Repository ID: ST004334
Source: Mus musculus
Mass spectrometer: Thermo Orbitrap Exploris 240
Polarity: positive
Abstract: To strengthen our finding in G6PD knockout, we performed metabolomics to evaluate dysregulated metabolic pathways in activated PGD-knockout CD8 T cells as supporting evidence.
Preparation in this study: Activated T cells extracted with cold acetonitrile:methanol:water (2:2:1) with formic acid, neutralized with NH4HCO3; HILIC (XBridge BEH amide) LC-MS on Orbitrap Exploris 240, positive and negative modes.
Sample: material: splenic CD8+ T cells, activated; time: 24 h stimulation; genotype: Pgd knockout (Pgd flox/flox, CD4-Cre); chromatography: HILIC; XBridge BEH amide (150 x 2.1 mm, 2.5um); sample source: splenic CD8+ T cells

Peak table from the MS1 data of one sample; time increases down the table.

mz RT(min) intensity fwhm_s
762.508 2.81 2.8e5 4
840.572 2.81 2.7e5 5
876.561 2.81 2.6e5 4
159.092 2.81 2.3e5 5
281.138 2.81 2.2e5 5
136.076 2.81 1.9e5 4
155.107 2.81 1.2e5 29
214.144 2.81 7.7e4 7
185.128 2.82 6.1e5 4
573.238 2.82 5.2e5 4
251.185 2.82 2.9e5 5
738.509 2.82 2.8e5 5
510.137 2.82 1.9e5 4
327.337 2.84 6.5e5 4
244.191 2.84 5.3e5 4
226.180 2.84 5.0e5 4
545.207 2.84 4.9e5 5
299.306 2.84 4.1e5 3
910.633 2.84 3.9e5 5
880.587 2.84 3.3e5 5
191.081 2.84 3.1e5 4
912.648 2.84 3.0e5 4
728.524 2.84 2.9e5 4
307.111 2.84 2.9e5 5
879.307 2.84 2.9e5 4
227.658 2.84 2.9e5 8
862.280 2.84 2.7e5 4
716.524 2.84 2.6e5 6
454.293 2.84 2.4e5 4
286.310 2.84 2.3e5 4
818.570 2.84 2.2e5 6
179.128 2.84 2.1e5 29
846.602 2.84 1.8e5 4
764.558 2.84 1.7e5 6
738.544 2.84 1.5e5 6
181.026 2.84 1.4e5 4
702.509 2.84 1.3e5 4
878.570 2.84 1.2e5 5
816.591 2.84 1.2e5 4
550.162 2.84 1.2e5 18
162.091 2.84 1.1e5 5
482.325 2.85 6.1e5 4
820.585 2.85 5.3e5 6
818.607 2.85 5.2e5 6
744.591 2.85 5.1e5 5
550.387 2.85 4.9e5 4
508.377 2.85 4.8e5 4
572.372 2.85 4.8e5 4
546.356 2.85 4.8e5 5
343.296 2.85 4.4e5 6
570.356 2.85 4.4e5 4
864.649 2.85 4.3e5 18
820.622 2.85 4.2e5 6
520.341 2.85 4.0e5 5
371.327 2.85 3.9e5 4
718.575 2.85 3.6e5 5
740.558 2.85 3.6e5 4
790.575 2.85 3.4e5 5
914.665 2.85 3.4e5 7
692.524 2.85 3.2e5 5
568.341 2.85 3.2e5 4
675.545 2.85 3.1e5 5
400.342 2.85 3.0e5 4
538.387 2.85 2.8e5 4
548.372 2.85 2.8e5 4
482.361 2.85 2.8e5 5
494.325 2.85 2.7e5 6
298.347 2.85 2.6e5 4
700.574 2.85 2.6e5 5
506.361 2.85 2.0e5 4
177.102 2.85 1.9e5 24
230.248 2.85 1.8e5 4
480.309 2.85 1.7e5 4
552.404 2.85 1.7e5 4
466.330 2.85 1.6e5 4
189.058 2.85 1.6e5 6
689.560 2.85 1.6e5 5
536.372 2.85 1.6e5 4
508.340 2.85 1.6e5 4
510.392 2.85 1.5e5 5
809.540 2.85 1.5e5 4
783.622 2.85 1.3e5 5
690.508 2.85 1.3e5 6
135.101 2.85 1.2e5 30
518.322 2.85 1.1e5 6
195.644 2.85 1.1e5 4
378.194 2.85 1.1e5 4
848.616 2.85 9.9e4 4
212.149 2.87 2.0e5 28
203.085 2.87 1.0e5 36
152.100 2.87 9.4e4 22
243.134 2.87 8.9e4 9
284.179 2.89 1.4e5 27
266.105 2.89 9.5e4 18
133.086 2.90 5.1e5 23
337.143 2.90 1.6e5 20
808.535 2.90 1.5e5 16
168.123 2.90 1.2e5 31
484.190 2.90 1.2e5 25
190.144 2.90 1.1e5 21
